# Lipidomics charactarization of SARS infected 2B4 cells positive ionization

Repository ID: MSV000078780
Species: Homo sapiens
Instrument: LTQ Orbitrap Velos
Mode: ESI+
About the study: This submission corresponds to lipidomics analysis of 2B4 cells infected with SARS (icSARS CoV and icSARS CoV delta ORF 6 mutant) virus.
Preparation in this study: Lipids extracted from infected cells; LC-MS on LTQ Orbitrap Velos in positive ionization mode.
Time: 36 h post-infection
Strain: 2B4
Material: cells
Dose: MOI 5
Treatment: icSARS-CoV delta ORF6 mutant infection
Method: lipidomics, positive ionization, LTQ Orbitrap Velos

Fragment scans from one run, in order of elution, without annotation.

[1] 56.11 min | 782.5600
764.6541 -> 78;
724.1549 -> 42;
723.5383 -> 1000;
722.7625 -> 35;
641.6356 -> 169;
627.5974 -> 27;
620.6426 -> 33;
602.6204 -> 73;
599.5744 -> 185;
421.3559 -> 30;
420.3484 -> 276;
393.3148 -> 33;
392.3080 -> 164;
391.3300 -> 63;
390.3033 -> 23;
363.3067 -> 63;
184.0558 -> 268

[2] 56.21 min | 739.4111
722.2341 -> 452;
683.5668 -> 29;
680.6644 -> 34;
615.6393 -> 31;
614.6990 -> 26;
603.5566 -> 122;
598.5062 -> 33;
475.3652 -> 61;
419.2562 -> 37;
401.3470 -> 33;
379.3141 -> 59;
378.2946 -> 71;
365.3467 -> 1000;
361.2640 -> 20;
347.3358 -> 250;
339.9464 -> 181;
321.3414 -> 28;
303.2333 -> 58;
265.2349 -> 89;
247.2379 -> 23;
211.0599 -> 27;
154.9959 -> 22

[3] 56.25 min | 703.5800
685.5787 -> 247;
365.2607 -> 339;
364.2477 -> 383;
340.2656 -> 90;
339.2541 -> 74;
184.0458 -> 1000

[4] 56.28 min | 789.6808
772.6847 -> 76;
731.4902 -> 21;
649.5302 -> 76;
605.5564 -> 997;
184.9776 -> 155;
184.0181 -> 1000

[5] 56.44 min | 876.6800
859.7401 -> 105;
858.7379 -> 35;
841.6207 -> 21;
817.6393 -> 74;
745.7132 -> 49;
740.6312 -> 26;
735.6456 -> 234;
691.6995 -> 93;
605.6221 -> 30;
603.5657 -> 184;
590.5654 -> 24;
579.5578 -> 21;
577.5415 -> 399;
575.5439 -> 34;
566.5352 -> 20;
526.3930 -> 35;
311.2497 -> 35;
184.0314 -> 1000

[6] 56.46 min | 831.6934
813.7495 -> 331;
789.6942 -> 27;
788.6227 -> 45;
773.5231 -> 50;
772.6245 -> 52;
705.6033 -> 36;
690.6877 -> 23;
669.7144 -> 371;
668.6830 -> 60;
184.9511 -> 58;
184.0270 -> 1000

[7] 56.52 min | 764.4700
747.4543 -> 387;
746.5779 -> 140;
745.5745 -> 26;
729.5105 -> 33;
721.5114 -> 27;
705.5249 -> 94;
665.6703 -> 29;
640.6544 -> 551;
639.6013 -> 61;
627.6630 -> 42;
623.5438 -> 582;
618.7167 -> 21;
605.6045 -> 88;
579.5343 -> 241;
578.6117 -> 47;
577.6307 -> 22;
493.5858 -> 26;
408.4246 -> 1000;
407.4211 -> 339;
404.3052 -> 41;
390.4284 -> 396;
389.3969 -> 130;
387.2576 -> 82;
378.2716 -> 179;
322.9949 -> 66;
322.0183 -> 230;
186.9454 -> 27;
186.0036 -> 154;
185.0369 -> 274;
184.0353 -> 984

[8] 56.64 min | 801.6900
783.7176 -> 168;
660.6370 -> 111;
185.0145 -> 44;
184.0108 -> 1000

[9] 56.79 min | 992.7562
975.8031 -> 59;
974.9138 -> 92;
962.6166 -> 25;
957.6187 -> 30;
946.6497 -> 21;
934.7594 -> 31;
907.7947 -> 22;
856.6403 -> 165;
830.6528 -> 256;
802.8449 -> 20;
691.7151 -> 47;
669.3758 -> 49;
668.6727 -> 1000;
663.7092 -> 37;
650.5756 -> 64;
635.7761 -> 33;
341.2407 -> 25

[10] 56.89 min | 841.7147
824.6759 -> 23;
823.7368 -> 326;
783.5643 -> 54;
782.5936 -> 46;
756.6310 -> 24;
718.6663 -> 43;
717.6455 -> 113;
700.6488 -> 39;
656.5916 -> 297;
655.5477 -> 32;
183.9764 -> 1000

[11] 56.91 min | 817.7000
799.7050 -> 91;
759.5851 -> 29;
758.6312 -> 63;
655.6801 -> 1000;
654.6802 -> 136;
632.6070 -> 138;
186.0086 -> 37;
185.0179 -> 137;
184.0032 -> 716

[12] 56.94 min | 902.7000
885.8232 -> 185;
884.6468 -> 98;
859.4204 -> 21;
843.6884 -> 864;
842.6004 -> 112;
782.6658 -> 75;
766.6696 -> 23;
761.7041 -> 620;
719.7202 -> 51;
717.6844 -> 34;
662.4985 -> 21;
605.6559 -> 21;
603.5605 -> 364;
601.6110 -> 27;
592.5041 -> 59;
184.0420 -> 1000

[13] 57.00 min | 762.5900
621.6105 -> 53;
577.5231 -> 123;
185.9952 -> 67;
185.0170 -> 202;
184.0125 -> 1000

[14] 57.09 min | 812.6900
753.6689 -> 26;
752.6078 -> 21;
650.6470 -> 441;
649.6692 -> 329;
648.6626 -> 80;
634.6459 -> 100;
633.6686 -> 82;
632.6523 -> 1000;
631.6801 -> 704;
630.6916 -> 204;
627.5790 -> 112;
620.6540 -> 56;
619.6420 -> 42;
265.2357 -> 32;
264.2324 -> 33;
184.0159 -> 34

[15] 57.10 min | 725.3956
716.9091 -> 22;
708.3641 -> 486;
707.5272 -> 631;
682.6047 -> 116;
681.5581 -> 59;
669.4897 -> 264;
666.5090 -> 452;
651.4773 -> 28;
627.5200 -> 82;
613.5060 -> 22;
601.5730 -> 58;
600.6577 -> 32;
542.5518 -> 20;
365.2384 -> 828;
364.2265 -> 1000;
362.2347 -> 327;
361.2441 -> 274;
351.3182 -> 952;
339.9811 -> 202;
333.3498 -> 265

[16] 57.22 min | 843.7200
826.5390 -> 32;
825.7321 -> 362;
824.7750 -> 112;
785.6240 -> 40;
784.5391 -> 33;
783.6027 -> 25;
719.7438 -> 23;
681.7395 -> 40;
658.6949 -> 46;
505.3154 -> 84;
459.2273 -> 54;
186.0072 -> 60;
184.9863 -> 244;
184.0052 -> 1000

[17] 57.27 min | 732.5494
714.5993 -> 96;
591.5749 -> 113;
420.3126 -> 233;
394.3094 -> 32;
393.2992 -> 49;
392.2907 -> 88;
369.3298 -> 41;
364.2351 -> 116;
341.2964 -> 21;
313.2271 -> 36;
184.0451 -> 1000

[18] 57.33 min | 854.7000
836.6224 -> 38;
795.6343 -> 89;
794.7723 -> 98;
713.6913 -> 233;
655.6147 -> 71;
185.0088 -> 48;
184.0462 -> 1000

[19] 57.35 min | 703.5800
685.6008 -> 217;
365.2488 -> 215;
364.2334 -> 257;
340.2954 -> 62;
339.2640 -> 59;
184.8406 -> 30;
184.0151 -> 1000

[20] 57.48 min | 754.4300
737.4018 -> 389;
736.6916 -> 126;
735.6901 -> 27;
711.6351 -> 33;
695.4868 -> 90;
613.5457 -> 96;
394.2911 -> 35;
393.3392 -> 70;
392.2767 -> 192;
380.3666 -> 1000;
379.3566 -> 328;
363.3276 -> 48;
362.3497 -> 335;
361.3496 -> 101;
341.0342 -> 52;
339.9792 -> 173

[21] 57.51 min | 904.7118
887.7914 -> 72;
886.7165 -> 57;
845.6190 -> 22;
844.7077 -> 25;
819.6470 -> 27;
817.5913 -> 51;
782.6824 -> 45;
768.7325 -> 138;
721.7091 -> 29;
605.6940 -> 126;
603.7295 -> 23;
592.4439 -> 80;
574.6040 -> 21;
552.5096 -> 20;
507.8134 -> 21;
184.9637 -> 20;
183.9943 -> 1000

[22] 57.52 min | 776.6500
758.5558 -> 90;
733.5687 -> 34;
652.5618 -> 29;
635.5887 -> 78;
591.5553 -> 245;
577.5397 -> 60;
392.2441 -> 449;
390.2347 -> 102;
387.2671 -> 34;
385.2275 -> 169;
185.9667 -> 21;
184.9727 -> 80;
183.9820 -> 1000

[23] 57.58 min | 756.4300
739.3891 -> 729;
738.5873 -> 261;
736.8181 -> 20;
721.6669 -> 77;
713.5515 -> 25;
712.6572 -> 25;
697.5427 -> 449;
696.5854 -> 54;
615.6747 -> 129;
573.6066 -> 70;
551.6436 -> 24;
483.5075 -> 68;
420.3173 -> 127;
418.3782 -> 120;
394.3709 -> 35;
393.3846 -> 80;
392.3041 -> 167;
390.2601 -> 175;
382.4091 -> 329;
381.4464 -> 322;
380.3903 -> 1000;
379.4003 -> 331;
367.3766 -> 41;
365.3000 -> 40;
364.4104 -> 222;
363.3631 -> 74;
361.3890 -> 125;
343.0421 -> 45;
342.0443 -> 212;
341.0137 -> 60;
339.9070 -> 104;
252.3091 -> 21;
184.0503 -> 184

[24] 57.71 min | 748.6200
730.5031 -> 66;
607.5860 -> 161;
563.5694 -> 29;
390.3179 -> 24;
385.2444 -> 113;
364.2394 -> 292;
186.0430 -> 29;
184.9995 -> 69;
184.0169 -> 1000

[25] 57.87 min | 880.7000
863.5113 -> 158;
862.5081 -> 80;
837.6845 -> 24;
821.6740 -> 173;
803.7276 -> 24;
798.6734 -> 78;
795.6516 -> 27;
794.6172 -> 51;
793.5930 -> 134;
763.7593 -> 36;
749.7104 -> 28;
739.6830 -> 509;
738.7925 -> 65;
737.8962 -> 37;
697.6594 -> 30;
681.6985 -> 44;
621.5620 -> 263;
607.5649 -> 88;
605.6735 -> 57;
599.6118 -> 41;
593.6776 -> 23;
579.6188 -> 131;
578.7032 -> 22;
286.9864 -> 92;
282.9586 -> 59;
186.0695 -> 71;
185.0831 -> 163;
184.0065 -> 1000

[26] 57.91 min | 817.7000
799.7727 -> 281;
798.8136 -> 66;
632.6094 -> 31;
186.0346 -> 77;
185.0479 -> 232;
184.0448 -> 1000

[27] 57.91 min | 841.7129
823.7422 -> 326;
782.6718 -> 52;
781.7195 -> 55;
656.5907 -> 132;
184.8260 -> 30;
184.0227 -> 1000

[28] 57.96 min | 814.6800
797.6976 -> 58;
796.7206 -> 180;
795.7216 -> 26;
771.5238 -> 22;
755.5509 -> 128;
754.7018 -> 24;
727.6049 -> 22;
691.6569 -> 30;
673.6194 -> 88;
652.7349 -> 33;
651.6646 -> 36;
633.7599 -> 22;
629.5732 -> 480;
184.9570 -> 82;
184.0044 -> 1000

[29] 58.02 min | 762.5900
621.6129 -> 33;
577.5156 -> 135;
506.4243 -> 21;
186.0214 -> 76;
184.9895 -> 222;
184.0149 -> 1000

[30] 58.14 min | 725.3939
708.4069 -> 376;
707.6731 -> 502;
706.9499 -> 79;
682.4997 -> 107;
681.5791 -> 37;
669.5160 -> 80;
666.5287 -> 634;
627.5462 -> 129;
601.5404 -> 83;
600.5392 -> 24;
584.6223 -> 36;
542.6514 -> 22;
365.2408 -> 866;
364.2425 -> 1000;
362.2783 -> 350;
361.2597 -> 263;
351.3151 -> 791;
340.0683 -> 142;
333.3159 -> 199;
266.3021 -> 22

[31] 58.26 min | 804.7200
786.6588 -> 56;
745.5328 -> 40;
680.7435 -> 27;
664.3678 -> 31;
663.6483 -> 1000;
662.6559 -> 133;
661.6785 -> 62;
619.6013 -> 44;
605.5729 -> 284;
420.3027 -> 56;
385.2685 -> 23;
185.9831 -> 36;
184.9816 -> 154;
184.0107 -> 758

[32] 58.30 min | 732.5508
714.5811 -> 72;
591.6029 -> 111;
420.3432 -> 52;
394.3221 -> 25;
393.3026 -> 49;
392.3101 -> 160;
364.2611 -> 31;
341.3122 -> 38;
184.0527 -> 1000

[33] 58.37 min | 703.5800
685.5856 -> 211;
365.2288 -> 180;
364.2251 -> 177;
340.2523 -> 57;
339.2746 -> 47;
183.9819 -> 1000

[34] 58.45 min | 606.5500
589.6033 -> 38;
588.6513 -> 1000;
587.6478 -> 30;
551.3996 -> 20;
532.5847 -> 22;
340.3722 -> 58;
321.2692 -> 21;
284.2527 -> 82;
268.2348 -> 30;
267.2393 -> 51;
266.2674 -> 387;
265.2323 -> 157;
247.2326 -> 34

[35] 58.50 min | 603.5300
594.8087 -> 29;
586.5381 -> 122;
585.5491 -> 190;
547.5544 -> 73;
530.6184 -> 24;
529.5356 -> 252;
349.3443 -> 31;
347.3631 -> 46;
341.3581 -> 480;
339.2820 -> 90;
335.3049 -> 22;
323.2968 -> 37;
321.3123 -> 246;
319.2260 -> 187;
313.3069 -> 60;
291.1643 -> 24;
269.2324 -> 43;
267.2126 -> 146;
266.1605 -> 58;
265.2194 -> 1000;
264.2950 -> 53;
263.1778 -> 195;
249.2390 -> 34;
247.2243 -> 183;
245.2285 -> 59;
205.1425 -> 28;
191.1800 -> 24;
187.2064 -> 28;
181.1488 -> 22;
177.1673 -> 41;
165.0727 -> 63;
163.0443 -> 66;
153.1366 -> 27;
151.1278 -> 40;
149.1167 -> 91;
135.0368 -> 89

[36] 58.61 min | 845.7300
827.7587 -> 141;
826.7777 -> 40;
787.6902 -> 27;
786.6177 -> 46;
660.6073 -> 141;
585.5490 -> 29;
507.3170 -> 26;
185.9935 -> 45;
185.0254 -> 209;
184.0013 -> 1000

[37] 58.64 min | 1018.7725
1003.6591 -> 81;
1002.2666 -> 192;
1000.9019 -> 1000;
998.6096 -> 65;
983.7449 -> 153;
982.3095 -> 58;
974.7394 -> 168;
971.4197 -> 61;
964.6729 -> 63;
963.5134 -> 68;
942.5693 -> 73;
936.6194 -> 85;
934.4670 -> 57;
933.6376 -> 451;
901.3917 -> 65;
890.9192 -> 62;
887.6895 -> 96;
882.6703 -> 326;
838.7024 -> 63;
823.8047 -> 69;
815.7073 -> 57;
800.7723 -> 64;
774.5173 -> 94;
762.9997 -> 55;
761.7550 -> 54;
755.4919 -> 71;
676.5822 -> 209;
595.2212 -> 140;
579.3116 -> 58;
576.3671 -> 76;
553.6085 -> 86;
526.6505 -> 194;
440.5129 -> 65;
390.3301 -> 63;
297.2686 -> 73;
291.1354 -> 56

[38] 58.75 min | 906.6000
897.6448 -> 194;
889.7886 -> 329;
888.7403 -> 500;
847.6409 -> 223;
846.7706 -> 206;
838.8095 -> 276;
824.7970 -> 423;
821.7122 -> 185;
819.5518 -> 226;
782.5807 -> 216;
771.4295 -> 190;
770.5262 -> 835;
765.8685 -> 187;
760.7078 -> 124;
723.6462 -> 307;
662.7713 -> 94;
651.5355 -> 128;
650.4163 -> 98;
648.6022 -> 92;
647.0923 -> 101;
646.4658 -> 1000;
635.7148 -> 157;
633.7955 -> 127;
626.7111 -> 101;
624.6108 -> 84;
607.5792 -> 394;
606.6194 -> 108;
605.7127 -> 567;
578.7330 -> 161;
546.1088 -> 81;
311.3477 -> 145;
286.9696 -> 173;
283.0540 -> 209;
186.0424 -> 108;
184.9556 -> 113;
184.0023 -> 936

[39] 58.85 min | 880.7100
880.7170 -> 398;
863.6078 -> 101;
862.5449 -> 77;
821.7240 -> 91;
803.8606 -> 21;
798.6247 -> 23;
793.5085 -> 98;
739.7017 -> 374;
739.0580 -> 55;
697.7162 -> 30;
621.5483 -> 132;
607.6949 -> 67;
605.6060 -> 24;
592.5255 -> 51;
579.5359 -> 86;
286.9863 -> 43;
283.0533 -> 35;
184.9100 -> 48;
184.0143 -> 1000

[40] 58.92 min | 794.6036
777.5737 -> 47;
776.6145 -> 73;
751.6362 -> 39;
736.6240 -> 34;
735.5297 -> 434;
734.8604 -> 21;
670.6581 -> 37;
653.5400 -> 722;
632.6384 -> 213;
616.7131 -> 103;
614.6154 -> 696;
611.4933 -> 21;
609.5561 -> 29;
602.7120 -> 24;
549.4562 -> 42;
535.5251 -> 24;
526.3466 -> 25;
523.4650 -> 110;
521.5005 -> 52;
495.4113 -> 41;
292.1984 -> 39;
264.1835 -> 297;
185.0488 -> 30;
183.9863 -> 1000
